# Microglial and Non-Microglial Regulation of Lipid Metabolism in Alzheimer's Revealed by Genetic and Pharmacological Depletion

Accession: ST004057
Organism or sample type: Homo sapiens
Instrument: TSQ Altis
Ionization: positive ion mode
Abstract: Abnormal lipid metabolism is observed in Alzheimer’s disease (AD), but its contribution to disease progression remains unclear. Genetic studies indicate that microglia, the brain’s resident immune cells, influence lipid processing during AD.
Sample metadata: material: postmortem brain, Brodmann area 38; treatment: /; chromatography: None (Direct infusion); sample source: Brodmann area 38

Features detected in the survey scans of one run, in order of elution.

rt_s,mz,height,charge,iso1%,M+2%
16,721.0,2.8e5,-,-,-
17,719.5,5.2e5,-,-,-
17,840.4,3.7e5,-,-,-
17,913.4,3.2e5,-,-,-
18,927.7,3.7e5,-,-,-
18,744.6,3.4e5,-,-,-
18,644.3,2.8e5,-,-,-
18,600.8,2.5e5,-,-,-
18,580.9,2.4e5,-,-,-
18,950.9,2.3e5,-,-,-
19,823.7,8.1e5,-,-,-
19,881.9,2.9e5,-,-,-
19,982.6,2.7e5,-,-,-
19,905.5,2.7e5,-,-,-
19,993.3,2.5e5,-,-,-
20,751.8,4.3e5,-,-,-
20,883.2,4.3e5,-,-,-
20,829.3,2.3e5,-,-,-
21,660.8,4.9e5,-,-,-
21,846.9,4.1e5,-,-,-
21,659.9,3.4e5,-,-,-
21,568.1,3.1e5,-,-,-
21,912.9,3.1e5,-,-,-
21,984.9,2.6e5,1,87,-
21,703.2,2.5e5,-,-,-
21,643.9,2.4e5,-,-,-
22,899.6,3.2e5,-,-,-
22,520.3,2.9e5,-,-,-
22,898.2,2.7e5,-,-,-
22,926.9,2.7e5,-,-,-
22,954.6,2.4e5,-,-,-
22,984.3,2.4e5,-,-,-
22,852.9,2.4e5,-,-,-
23,878.6,3.9e5,-,-,-
23,714.0,3.8e5,-,-,-
23,743.6,3.8e5,-,-,-
23,655.7,3.6e5,-,-,-
23,704.0,3.4e5,-,-,-
23,859.6,2.8e5,-,-,-
23,731.0,2.8e5,-,-,-
24,840.8,4.0e5,-,-,-
24,955.0,3.5e5,-,-,-
24,709.2,3.3e5,-,-,-
24,585.0,2.7e5,-,-,-
25,901.8,5.7e5,-,-,-
25,662.5,3.5e5,-,-,-
25,992.2,3.0e5,-,-,-
26,674.1,3.7e5,-,-,-
26,647.7,3.6e5,-,-,-
26,917.1,3.0e5,-,-,-
26,853.3,2.9e5,-,-,-
26,871.2,2.7e5,-,-,-
27,628.5,3.5e5,-,-,-
27,828.0,3.4e5,-,-,-
27,657.1,3.3e5,-,-,-
27,934.5,2.8e5,-,-,-
27,880.3,2.5e5,-,-,-
27,687.1,2.4e5,-,-,-
27,966.9,2.3e5,1,83,-
28,826.9,3.1e5,-,-,-
28,877.5,3.1e5,-,-,-
28,856.1,2.5e5,-,-,-
29,626.3,3.3e5,-,-,-
29,973.9,2.6e5,-,-,-
29,992.8,2.5e5,-,-,-
30,806.7,6.1e5,-,-,-
30,904.7,4.0e5,-,-,-
30,656.5,3.0e5,-,-,-
30,956.8,2.9e5,-,-,-
30,857.7,2.7e5,-,-,-
30,654.8,2.6e5,-,-,-
30,589.0,2.6e5,-,-,-
30,868.8,2.6e5,-,-,-
30,635.9,2.6e5,-,-,-
31,728.5,3.5e5,1,67,-
31,703.6,2.8e5,-,-,-
31,870.2,2.8e5,-,-,-
31,856.8,2.7e5,-,-,-
31,867.2,2.7e5,-,-,-
31,732.1,2.5e5,-,-,-
31,841.3,2.3e5,-,-,-
31,926.5,2.3e5,-,-,-
32,776.6,5.1e5,-,-,-
32,762.9,5.0e5,-,-,-
32,890.7,3.5e5,-,-,-
32,543.2,3.1e5,-,-,-
32,616.7,3.0e5,-,-,-
32,599.6,2.9e5,-,-,-
32,837.1,2.9e5,-,-,-
32,676.1,2.7e5,-,-,-
32,908.5,2.7e5,-,-,-
32,897.1,2.6e5,-,-,-
32,873.6,2.6e5,-,-,-
32,983.5,2.6e5,-,-,-
32,844.2,2.5e5,-,-,-
33,915.7,3.9e5,-,-,-
33,909.2,3.5e5,-,-,-
33,582.7,3.1e5,-,-,-
33,569.7,2.9e5,-,-,-
33,869.4,2.9e5,-,-,-
33,838.4,2.8e5,-,-,-
33,911.1,2.6e5,-,-,-
33,585.9,2.6e5,-,-,-
33,707.0,2.4e5,-,-,-
34,778.9,5.0e5,-,-,-
34,905.8,3.2e5,1,80,-
34,850.0,2.7e5,-,-,-
34,727.8,2.7e5,-,-,-
34,993.8,2.3e5,1,95,-
35,710.9,4.0e5,-,-,-
35,613.2,3.6e5,-,-,-
35,615.1,2.6e5,-,-,-
35,649.8,2.5e5,-,-,-
35,958.6,2.5e5,-,-,-
35,974.3,2.3e5,-,-,-
36,704.3,2.9e5,-,-,-
36,861.3,2.6e5,-,-,-
36,925.3,2.6e5,-,-,-
36,685.9,2.4e5,-,-,-
37,842.6,6.7e5,-,-,-
37,647.5,3.2e5,-,-,-
37,622.9,2.8e5,-,-,-
37,843.1,2.6e5,-,-,-
37,936.6,2.4e5,1,86,-
37,872.7,2.4e5,-,-,-
37,621.9,2.3e5,-,-,-
38,631.3,5.1e5,-,-,-
38,617.0,3.5e5,-,-,-
38,545.1,3.2e5,-,-,-
38,640.4,3.1e5,-,-,-
38,997.8,2.9e5,-,-,-
38,577.4,2.9e5,-,-,-
38,630.0,2.8e5,-,-,-
38,639.0,2.7e5,-,-,-
38,891.3,2.6e5,-,-,-
38,954.2,2.6e5,-,-,-
38,536.3,2.5e5,-,-,-
38,588.3,2.4e5,-,-,-
39,592.3,5.3e5,-,-,-
39,663.5,3.1e5,-,-,-
39,589.8,2.9e5,-,-,-
39,678.3,2.8e5,-,-,-
39,893.5,2.7e5,-,-,-
39,772.2,2.4e5,-,-,-
40,629.1,3.8e5,-,-,-
40,630.8,3.7e5,-,-,-
40,877.8,3.4e5,-,-,-
40,677.9,2.7e5,-,-,-
40,744.0,2.4e5,-,-,-
41,625.2,5.1e5,-,-,-
41,912.1,2.7e5,-,-,-
41,810.9,2.5e5,-,-,-
41,882.4,2.4e5,-,-,-
41,590.7,2.4e5,-,-,-
42,879.8,3.9e5,-,-,-
42,719.1,3.4e5,-,-,-
42,699.5,3.0e5,-,-,-
42,731.0,2.9e5,-,-,-
42,718.1,2.9e5,-,-,-
42,884.4,2.7e5,-,-,-
43,879.9,2.5e5,-,-,-
43,842.3,2.5e5,-,-,-
43,662.9,2.3e5,-,-,-
44,697.7,3.3e5,-,-,-
44,649.6,3.2e5,-,-,-
45,746.6,5.2e5,-,-,-
45,746.1,3.5e5,-,-,-
45,667.9,3.3e5,-,-,-
45,625.6,3.3e5,-,-,-
45,966.1,2.9e5,-,-,-
45,980.9,2.8e5,-,-,-
45,676.8,2.7e5,-,-,-
45,954.7,2.6e5,-,-,-
45,584.4,2.6e5,-,-,-
45,979.6,2.4e5,-,-,-
46,898.9,4.2e5,-,-,-
46,714.0,4.1e5,-,-,-
46,777.2,4.0e5,-,-,-
46,718.8,3.8e5,-,-,-
46,630.1,2.8e5,-,-,-
46,958.6,2.6e5,-,-,-
46,990.6,2.5e5,-,-,-
46,897.9,2.4e5,-,-,-
46,605.7,2.3e5,-,-,-
47,840.6,4.2e5,-,-,-
47,633.7,3.5e5,-,-,-
47,699.2,3.4e5,-,-,-
47,828.8,3.2e5,-,-,-
47,935.5,2.8e5,-,-,-
47,597.3,2.7e5,-,-,-
47,976.0,2.6e5,-,-,-
47,645.9,2.4e5,-,-,-
48,572.7,7.2e5,-,-,-
48,573.5,5.5e5,-,-,-
48,916.5,2.7e5,-,-,-
48,706.0,2.3e5,-,-,-
49,750.3,4.2e5,-,-,-
49,634.6,4.2e5,-,-,-
49,732.3,3.3e5,-,-,-
49,885.0,2.9e5,-,-,-
